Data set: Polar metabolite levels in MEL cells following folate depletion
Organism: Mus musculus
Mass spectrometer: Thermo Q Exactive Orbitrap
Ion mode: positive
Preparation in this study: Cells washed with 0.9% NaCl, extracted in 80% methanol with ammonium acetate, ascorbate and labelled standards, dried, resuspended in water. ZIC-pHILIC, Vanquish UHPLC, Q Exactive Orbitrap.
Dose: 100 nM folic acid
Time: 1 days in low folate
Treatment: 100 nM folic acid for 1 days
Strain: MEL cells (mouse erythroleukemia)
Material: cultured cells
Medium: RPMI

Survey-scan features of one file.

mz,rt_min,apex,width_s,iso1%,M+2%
702.540,1.74,5.6e5,21,-,-
816.639,1.74,4.9e5,19,-,-
785.649,1.74,4.3e5,29,-,-
410.347,1.74,3.9e5,13,-,-
454.373,1.74,3.8e5,13,13,-
511.350,1.74,3.7e5,4,-,-
488.358,1.74,3.6e5,13,-,-
498.399,1.74,3.6e5,13,-,-
400.281,1.74,3.4e5,10,-,-
382.316,1.74,3.3e5,11,-,-
402.258,1.74,3.2e5,9,-,-
443.276,1.74,3.0e5,9,-,-
391.073,1.74,2.7e5,6,-,-
308.279,1.74,2.0e5,13,-,-
496.420,1.74,1.9e5,13,25,-
484.348,1.74,1.5e5,4,-,-
388.211,1.75,2.6e5,13,-,-
546.400,1.75,2.0e5,9,-,-
483.408,1.75,6.2e4,13,-,-
760.510,1.77,7.7e5,6,-,-
473.342,1.77,7.1e5,13,-,-
464.431,1.77,5.8e5,15,-,-
336.310,1.77,5.2e5,11,35,-
675.542,1.77,4.9e5,20,-,-
728.556,1.77,4.8e5,10,-,-
279.159,1.77,4.1e5,23,-,-
526.313,1.77,4.1e5,15,-,-
406.352,1.77,3.9e5,13,-,-
363.310,1.77,3.9e5,13,-,-
689.557,1.77,3.5e5,11,-,-
526.431,1.77,3.5e5,13,-,-
371.182,1.77,3.5e5,13,-,-
438.378,1.77,3.4e5,14,-,-
470.368,1.77,3.4e5,10,-,-
352.321,1.77,3.3e5,17,13,-
459.291,1.77,3.2e5,9,-,-
435.387,1.77,3.1e5,10,-,-
414.233,1.77,2.9e5,9,-,-
469.392,1.77,2.1e5,4,-,-
313.273,1.77,2.1e5,4,-,-
